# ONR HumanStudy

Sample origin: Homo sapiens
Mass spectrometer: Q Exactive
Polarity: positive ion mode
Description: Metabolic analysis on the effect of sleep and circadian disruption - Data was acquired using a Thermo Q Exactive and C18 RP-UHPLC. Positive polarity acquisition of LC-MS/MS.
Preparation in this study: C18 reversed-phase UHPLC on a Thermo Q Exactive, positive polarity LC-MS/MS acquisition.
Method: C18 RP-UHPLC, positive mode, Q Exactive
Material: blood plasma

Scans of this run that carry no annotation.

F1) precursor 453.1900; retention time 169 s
{"MZ": [70.0661, 413.2719, 417.2154, 453.1857],
 "rel": [0.02, 0.02, 0.05, 1.00]}

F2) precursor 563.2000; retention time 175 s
{"MZ": [70.0658, 72.0814, 79.0135, 89.0606, 107.0387, 133.0871, 168.8081, 238.1006, 248.9180, 546.3133, 563.1988],
 "rel": [0.07, 0.04, 0.04, 0.04, 0.04, 0.04, 0.04, 0.05, 0.05, 0.05, 1.00]}

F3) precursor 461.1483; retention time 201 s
{"MZ": [112.9922, 131.0034, 149.0138, 225.0447, 341.1057, 342.1140, 415.0900, 415.1422, 416.1451],
 "rel": [0.06, 0.08, 0.03, 0.06, 0.38, 0.08, 0.05, 1.00, 0.27]}

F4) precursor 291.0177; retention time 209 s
{"MZ": [55.9348, 132.0654, 133.0648, 134.0679, 160.0602, 183.0108, 194.0053, 210.0003, 223.9761, 224.0157, 224.0408, 228.0073, 268.0022, 286.0171],
 "rel": [0.27, 0.12, 1.00, 0.14, 0.20, 0.07, 0.08, 0.09, 0.09, 0.05, 0.06, 0.10, 0.34, 0.14]}

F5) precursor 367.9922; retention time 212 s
{"MZ": [95.0860, 212.1197, 213.1243, 239.0100, 239.9351, 251.9825, 264.9872, 324.0052, 337.1205, 349.2165],
 "rel": [0.13, 0.20, 0.34, 0.22, 0.14, 0.18, 1.00, 0.72, 0.25, 0.23]}

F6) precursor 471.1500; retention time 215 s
{"MZ": [62.0607, 81.0706, 102.0913, 103.0958, 123.1169, 128.1083, 184.1723, 471.1534],
 "rel": [0.03, 0.05, 1.00, 0.05, 0.14, 0.04, 0.03, 0.18]}

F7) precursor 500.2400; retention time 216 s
{"MZ": [89.0603, 126.0220, 141.0201, 151.0753, 152.0804, 163.0774, 175.0768, 191.1066, 217.0887, 289.1790, 307.1938, 338.2608, 463.2792, 464.2829],
 "rel": [0.07, 0.32, 0.18, 1.00, 0.14, 0.35, 0.06, 0.33, 0.06, 0.67, 0.21, 0.18, 0.16, 0.19]}

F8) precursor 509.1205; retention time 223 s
{"MZ": [117.9601, 121.1011, 184.0756, 199.1148, 213.1656, 237.1666, 242.2060, 255.1764, 270.1969, 271.2011, 329.1258, 347.1368, 444.1533, 509.1273],
 "rel": [0.04, 0.46, 0.11, 0.26, 0.06, 0.04, 0.12, 0.11, 1.00, 0.27, 0.05, 0.04, 0.06, 0.22]}

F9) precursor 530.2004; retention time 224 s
{"MZ": [154.9319, 172.9426, 190.9533, 195.9588, 213.9691, 327.1624, 345.1733, 363.1836, 407.1194, 425.1301, 426.1331, 443.1408, 444.1439, 445.1404],
 "rel": [0.11, 0.40, 0.34, 0.27, 0.23, 0.08, 0.09, 0.07, 0.12, 0.33, 0.10, 1.00, 0.25, 0.07]}

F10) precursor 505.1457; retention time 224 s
{"MZ": [113.9637, 131.9744, 154.9918, 172.9447, 211.9311, 213.9726, 270.1968, 343.1350, 344.1407, 361.1524, 423.0927, 425.1335, 441.1044, 443.1443],
 "rel": [0.98, 0.38, 0.15, 0.16, 0.65, 0.19, 0.21, 1.00, 0.25, 0.17, 0.31, 0.21, 0.32, 0.50]}

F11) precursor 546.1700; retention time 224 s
{"MZ": [113.9636, 115.9640, 131.9742, 154.9900, 211.9310, 213.9689, 229.9412, 234.9465, 236.9467, 343.1350, 361.1455, 423.0927, 441.1026, 464.1180],
 "rel": [1.00, 0.15, 0.43, 0.19, 0.88, 0.27, 0.15, 0.36, 0.15, 0.75, 0.18, 0.27, 0.42, 0.16]}

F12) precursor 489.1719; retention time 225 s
{"MZ": [154.9338, 172.9430, 190.9563, 195.9613, 327.1673, 339.0854, 345.1783, 363.1882, 407.1265, 425.1303, 426.1419, 443.1411, 444.1530, 445.1457],
 "rel": [0.06, 0.26, 0.23, 0.13, 0.11, 0.04, 0.18, 0.05, 0.17, 0.39, 0.07, 1.00, 0.25, 0.06]}

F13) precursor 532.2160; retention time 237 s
{"MZ": [154.9323, 172.9427, 190.9533, 195.9587, 213.9692, 347.1927, 409.1407, 415.3106, 416.3087, 427.1459, 428.1551, 445.1555, 446.1621, 486.1920],
 "rel": [0.26, 0.99, 0.86, 1.00, 0.69, 0.10, 0.05, 0.15, 0.06, 0.35, 0.13, 0.77, 0.27, 0.14]}

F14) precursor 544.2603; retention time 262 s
{"MZ": [89.0601, 104.1077, 184.0732, 439.2162, 440.2269, 466.2094, 467.2199, 468.2287, 483.2165, 485.2222, 486.2262, 503.2330, 504.2391, 505.2530],
 "rel": [0.05, 0.06, 0.42, 0.49, 0.13, 0.04, 0.04, 0.19, 0.16, 1.00, 0.46, 0.80, 0.57, 0.07]}

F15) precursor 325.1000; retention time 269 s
{"MZ": [55.9350, 95.0860, 98.9840, 109.1020, 174.9948, 230.8708, 240.0832, 248.8808, 251.0025, 258.0950, 294.1737],
 "rel": [0.03, 0.08, 1.00, 0.04, 0.15, 0.05, 0.10, 0.03, 0.04, 0.14, 0.16]}

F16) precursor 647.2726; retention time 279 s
{"MZ": [63.8877, 83.1135, 133.1219, 184.0753, 217.8928, 298.9998, 299.1384, 300.1451, 301.3091],
 "rel": [0.06, 0.06, 0.06, 0.14, 0.08, 0.07, 1.00, 0.13, 0.07]}

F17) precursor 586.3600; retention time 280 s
{"MZ": [86.0964, 87.1001, 109.1027, 132.1019, 134.9471, 184.0762, 235.9933, 329.9838, 337.9391],
 "rel": [1.00, 0.10, 0.08, 0.83, 0.07, 0.47, 0.10, 0.08, 0.08]}

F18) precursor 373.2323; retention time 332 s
{"MZ": [81.0705, 90.9765, 201.1301, 327.2260, 328.2293, 329.2481, 373.2332],
 "rel": [0.03, 0.89, 0.03, 1.00, 0.28, 0.04, 0.22]}

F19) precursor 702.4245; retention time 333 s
{"MZ": [86.0964, 90.9764, 124.9999, 146.9816, 184.0733, 185.0766, 327.2266, 373.2314, 374.2364, 519.3652, 520.3687, 643.3579, 644.3609],
 "rel": [0.24, 0.04, 0.05, 0.11, 1.00, 0.03, 0.06, 0.06, 0.03, 0.17, 0.06, 0.08, 0.04]}

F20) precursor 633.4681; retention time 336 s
{"MZ": [81.0706, 89.0602, 95.0859, 109.1020, 121.1023, 123.1180, 140.0696, 184.0732, 317.2130, 319.2281, 337.2390, 339.2502, 353.2356, 633.4676],
 "rel": [0.02, 0.01, 0.01, 0.01, 0.01, 0.02, 0.02, 0.16, 0.05, 0.05, 0.05, 0.29, 0.06, 1.00]}

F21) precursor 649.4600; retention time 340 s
{"MZ": [86.0964, 125.0011, 184.0733, 185.0771, 211.0975, 283.1689, 461.3588, 649.4644],
 "rel": [0.10, 0.03, 1.00, 0.04, 0.04, 0.06, 0.07, 0.17]}

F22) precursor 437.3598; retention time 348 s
{"MZ": [57.0705, 69.0705, 71.0863, 85.1019, 89.0603, 95.0865, 195.1257, 333.1775, 399.3114, 437.3606],
 "rel": [0.10, 0.06, 0.06, 0.05, 0.09, 0.06, 0.05, 0.05, 0.06, 1.00]}

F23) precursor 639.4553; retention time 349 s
{"MZ": [95.0861, 359.2155, 360.2186, 361.1904, 361.2320, 362.2356, 621.4577, 639.4567],
 "rel": [0.03, 0.41, 0.09, 0.04, 0.96, 0.20, 0.08, 1.00]}

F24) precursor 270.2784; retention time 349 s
{"MZ": [55.0549, 57.0703, 60.0451, 69.0706, 70.0658, 71.0863, 81.0703, 83.0863, 84.0815, 95.0862, 97.1019, 124.0876, 217.1974, 235.2063],
 "rel": [0.26, 1.00, 0.46, 0.76, 0.25, 0.60, 0.23, 0.61, 0.73, 0.49, 0.26, 0.14, 0.14, 0.19]}

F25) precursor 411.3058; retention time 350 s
{"MZ": [57.0706, 59.0611, 60.0450, 69.0453, 69.0704, 71.0859, 175.1195, 337.0786, 343.2264, 366.3778, 377.3011, 393.3013, 395.3136, 411.3073],
 "rel": [0.04, 0.03, 0.05, 0.04, 0.03, 0.03, 0.02, 0.02, 0.03, 0.03, 0.02, 0.03, 0.04, 1.00]}

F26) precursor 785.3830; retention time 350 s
{"MZ": [184.0751, 337.2332, 339.2556, 617.4741, 618.4780, 619.4849],
 "rel": [0.03, 0.13, 0.08, 1.00, 0.45, 0.05]}

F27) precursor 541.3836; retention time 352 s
{"MZ": [62.9820, 104.1068, 261.1429, 262.1461, 325.2100, 541.3853],
 "rel": [0.73, 0.06, 1.00, 0.14, 0.05, 0.03]}

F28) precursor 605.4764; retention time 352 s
{"MZ": [325.2329, 326.2413, 337.2393, 339.2500, 340.2529, 565.3934, 587.4382, 605.4759],
 "rel": [0.19, 0.03, 0.03, 1.00, 0.21, 0.08, 0.03, 0.96]}

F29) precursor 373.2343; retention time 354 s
{"MZ": [66.9436, 90.9765, 97.1291, 116.8470, 174.8042, 249.1383, 302.2843, 327.2257, 328.2299, 329.2487, 352.2943, 373.2373],
 "rel": [0.03, 1.00, 0.03, 0.04, 0.04, 0.03, 0.04, 0.85, 0.26, 0.05, 0.04, 0.23]}

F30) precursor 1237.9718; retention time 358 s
{"MZ": [325.2111, 339.2560, 361.2318, 362.2356, 619.4891, 641.4714, 642.4753],
 "rel": [0.06, 0.04, 1.00, 0.16, 0.07, 0.31, 0.14]}
